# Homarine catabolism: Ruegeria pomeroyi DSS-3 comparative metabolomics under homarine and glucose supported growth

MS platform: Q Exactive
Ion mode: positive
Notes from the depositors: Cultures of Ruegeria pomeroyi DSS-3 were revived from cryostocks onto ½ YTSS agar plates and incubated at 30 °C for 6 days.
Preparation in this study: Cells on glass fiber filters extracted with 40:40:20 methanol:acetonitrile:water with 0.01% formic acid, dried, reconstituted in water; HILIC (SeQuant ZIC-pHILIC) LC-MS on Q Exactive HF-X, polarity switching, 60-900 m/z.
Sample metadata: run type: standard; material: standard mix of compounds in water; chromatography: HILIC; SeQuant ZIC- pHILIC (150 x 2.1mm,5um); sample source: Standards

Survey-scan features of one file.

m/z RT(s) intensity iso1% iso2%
101.0714 918 9.7e5 - -
87.0922 918 7.3e5 - -
98.0717 918 3.9e5 - -
75.0560 918 3.0e5 - -
117.0661 918 2.6e5 - -
69.0454 918 2.5e5 - -
73.0767 918 2.4e5 - -
102.0666 918 2.3e5 - -
126.1027 918 2.1e5 - -
97.0765 918 2.0e5 - -
89.0715 918 1.9e5 - -
103.0870 918 1.7e5 - -
87.0559 918 1.7e5 - -
118.0654 923 3.8e5 - -
118.0654 934 3.7e5 - -
122.0065 940 2.4e5 - -
118.0654 945 3.8e5 - -
92.0374 955 2.8e5 - -
118.0654 957 3.6e5 - -
101.0714 966 5.8e5 3 -
141.1134 966 4.8e5 - -
87.0922 966 4.1e5 - -
75.0560 966 2.2e5 - -
118.0654 977 4.6e5 - -
118.0654 983 4.3e5 - -
74.0971 984 2.3e6 4 -
141.1135 984 3.9e5 - -
87.0923 984 2.8e5 - -
60.0582 997 3.2e5 - -
92.0374 1004 2.7e5 - -
101.0714 1008 7.7e5 - -
141.1134 1008 7.5e5 7 -
87.0922 1008 7.4e5 - -
98.0717 1008 3.0e5 - -
75.0560 1008 3.0e5 - -
73.0767 1008 2.7e5 - -
69.0454 1008 2.3e5 - -
117.0661 1008 2.0e5 - -
97.0765 1008 1.9e5 - -
102.0666 1008 1.7e5 - -
103.0870 1008 1.6e5 - -
92.0374 1018 2.5e5 - -
60.0582 1021 3.2e5 - -
60.0582 1029 3.1e5 - -
60.0582 1033 3.1e5 - -
118.0654 1034 3.6e5 - -
122.0065 1034 2.7e5 - -
60.0582 1041 3.4e5 - -
165.0707 1043 2.4e5 - -
130.0864 1047 2.6e5 - -
189.1597 1048 1.1e7 9 -
72.0815 1053 1.9e5 - -
95.0609 1053 1.6e5 - -
118.0654 1054 6.7e5 - -
112.0621 1054 1.7e5 - -
64.0165 1055 2.4e5 - -
60.0582 1057 3.5e5 - -
88.0763 1057 1.6e5 - -
80.0501 1058 1.6e5 - -
104.0710 1059 3.5e5 - -
104.1074 1060 7.3e6 5 -
60.0582 1060 3.8e5 - -
60.0645 1061 1.4e6 2 -
104.0710 1068 3.5e5 - -
118.0654 1076 4.6e5 - -
122.0065 1076 2.8e5 - -
166.0645 1079 1.2e6 - -
87.0922 1080 3.5e5 - -
60.0582 1080 3.4e5 9 -
141.1134 1080 2.9e5 - -
75.0560 1080 2.7e5 - -
244.1115 1082 1.7e5 - -
92.0374 1084 2.7e5 - -
104.0710 1084 3.2e5 - -
118.0654 1086 4.8e5 - -
104.0710 1091 3.2e5 - -
118.0654 1092 4.5e5 - -
60.0582 1103 2.9e5 - -
118.0654 1108 4.5e5 - -
60.0582 1111 2.7e5 - -
92.0374 1114 2.5e5 - -
60.0582 1119 3.1e5 - -
118.0654 1122 4.4e5 - -
62.0608 1128 2.9e5 - -
118.0654 1135 4.3e5 - -
60.0582 1139 2.9e5 - -
118.0654 1141 4.4e5 - -
60.0815 1142 1.1e6 10 -
118.0654 1153 4.6e5 - -
60.0582 1154 3.0e5 - -
80.0501 1154 2.0e5 - -
101.0714 1154 1.6e5 - -
60.0582 1162 3.2e5 - -
118.0654 1167 4.4e5 - -
60.0582 1171 2.9e5 - -
118.0654 1175 4.4e5 - -
104.0710 1183 3.0e5 - -
118.0654 1188 4.6e5 - -
60.0582 1208 2.8e5 - -
118.0654 1226 4.6e5 - -
